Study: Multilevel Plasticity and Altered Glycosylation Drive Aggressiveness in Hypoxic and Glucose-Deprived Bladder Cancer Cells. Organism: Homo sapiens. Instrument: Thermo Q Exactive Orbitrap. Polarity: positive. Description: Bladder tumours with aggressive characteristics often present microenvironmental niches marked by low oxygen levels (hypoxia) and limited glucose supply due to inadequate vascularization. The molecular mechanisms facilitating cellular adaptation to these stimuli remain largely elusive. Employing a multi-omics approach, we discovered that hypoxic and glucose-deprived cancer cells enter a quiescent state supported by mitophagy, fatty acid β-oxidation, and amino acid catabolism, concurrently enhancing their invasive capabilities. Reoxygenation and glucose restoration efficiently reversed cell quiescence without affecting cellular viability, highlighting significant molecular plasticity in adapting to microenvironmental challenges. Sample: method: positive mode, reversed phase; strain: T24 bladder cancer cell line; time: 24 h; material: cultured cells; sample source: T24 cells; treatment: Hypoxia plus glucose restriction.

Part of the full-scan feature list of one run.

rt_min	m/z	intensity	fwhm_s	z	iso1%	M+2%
8.35	83.015	4.5e4	12	-	-	-
8.37	169.046	2.0e5	127	-	-	-
8.37	306.243	6.3e4	7	-	-	-
8.40	215.125	9.6e4	122	-	-	-
8.40	185.115	5.5e4	44	-	-	-
8.40	538.162	4.5e4	23	-	-	-
8.42	365.136	2.8e5	12	1	22	-
8.42	225.029	1.0e5	195	-	-	-
8.42	105.034	9.1e4	16	-	-	-
8.42	349.162	9.0e4	11	-	-	-
8.42	360.180	7.8e4	16	-	-	-
8.42	381.110	4.8e4	7	-	-	-
8.42	354.285	4.3e4	16	-	-	-
8.42	285.131	4.3e4	11	-	-	-
8.44	343.154	2.2e5	12	-	-	-
8.44	464.313	1.3e5	8	-	-	-
8.44	135.980	1.2e5	17	-	-	-
8.44	356.279	9.0e4	5	-	-	-
8.44	172.153	5.0e4	66	-	-	-
8.44	128.144	4.9e4	35	-	-	-
8.44	168.138	4.7e4	20	-	-	-
8.46	421.232	2.5e5	7	-	-	-
8.46	219.607	1.9e5	7	-	-	-
8.46	312.253	1.6e5	7	-	-	-
8.46	199.094	1.6e5	5	-	-	-
8.46	277.180	1.4e5	5	-	-	-
8.46	317.209	1.2e5	7	-	-	-
8.46	405.259	9.9e4	5	-	-	-
8.46	174.120	4.0e4	11	-	-	-
8.46	149.117	3.9e4	11	-	-	-
8.46	265.122	3.7e4	12	-	-	-
8.49	286.238	1.2e5	7	-	-	-
8.49	157.083	9.2e4	122	-	-	-
8.49	216.175	4.4e4	17	-	-	-
8.51	136.016	1.3e5	21	-	-	-
8.51	225.109	7.5e4	95	-	-	-
8.53	261.242	5.5e4	8	-	-	-
8.53	282.905	4.3e4	15	-	-	-
8.53	186.185	4.0e4	15	-	-	-
8.55	127.076	8.6e4	112	-	-	-
8.55	177.102	5.1e4	29	-	-	-
8.57	206.118	5.4e4	9	-	-	-
8.57	202.014	5.3e4	28	-	-	-
8.60	239.070	2.6e5	7	-	-	-
8.60	358.201	2.6e5	7	1	24	-
8.60	397.096	2.3e5	7	-	-	-
8.60	132.081	1.7e5	11	-	-	-
8.60	412.248	1.5e5	8	-	-	-
8.60	92.058	1.1e5	7	-	-	-
8.60	343.096	9.2e4	5	-	-	-
8.60	506.360	8.9e4	21	-	-	-
8.60	774.597	6.3e4	19	-	-	-
8.60	190.126	6.1e4	49	-	-	-
8.60	184.073	5.0e4	17	-	-	-
8.60	165.127	4.8e4	8	-	-	-
8.60	469.459	4.5e4	28	-	-	-
8.60	176.135	4.4e4	32	-	-	-
8.62	259.190	2.1e5	8	-	-	-
8.62	129.054	5.6e4	8	-	-	-
8.62	189.110	5.3e4	29	-	-	-
8.62	136.006	5.3e4	13	-	-	-
8.62	159.157	5.1e4	29	-	-	-
8.62	81.394	4.3e4	17	-	-	-
8.62	172.133	4.3e4	11	-	-	-
8.64	369.225	1.6e5	5	-	-	-
8.64	136.016	1.4e5	13	-	-	-
8.64	118.106	7.6e4	86	-	-	-
8.64	538.162	4.7e4	8	-	-	-
8.64	768.588	4.7e4	11	-	-	-
8.66	138.091	6.3e4	73	-	-	-
8.66	444.456	4.6e4	20	-	-	-
8.66	139.081	4.5e4	7	-	-	-
8.69	251.200	1.2e5	5	-	-	-
8.69	247.206	6.3e4	7	-	-	-
8.71	447.347	5.3e4	49	-	-	-
8.73	136.015	1.5e5	48	-	-	-
8.73	228.232	8.2e4	7	-	-	-
8.73	536.494	5.5e4	12	-	-	-
8.73	783.570	5.3e4	7	-	-	-
8.75	172.052	1.6e5	5	-	-	-
8.75	144.021	1.1e5	5	-	-	-
8.75	431.098	8.6e4	5	-	-	-
8.77	290.144	3.2e5	6	-	-	-
8.77	147.540	2.8e5	8	-	-	-
8.77	347.134	2.6e5	9	-	-	-
8.77	658.252	2.4e5	5	-	-	-
8.77	155.529	1.9e5	8	-	-	-
8.77	625.284	1.9e5	5	-	-	-
8.77	217.104	1.4e5	17	-	-	-
8.77	378.264	1.4e5	16	-	-	-
8.77	388.160	1.3e5	9	-	-	-
8.77	327.118	1.2e5	6	-	-	-
8.77	326.133	1.2e5	5	-	-	-
8.77	370.355	1.2e5	64	-	-	-
8.77	271.056	1.1e5	8	-	-	-
8.77	785.586	9.6e4	124	-	-	-
8.77	260.982	8.5e4	5	-	-	-
8.77	493.069	8.0e4	8	-	-	-
8.80	342.167	2.8e5	9	-	-	-
8.80	192.094	2.5e5	8	-	-	-
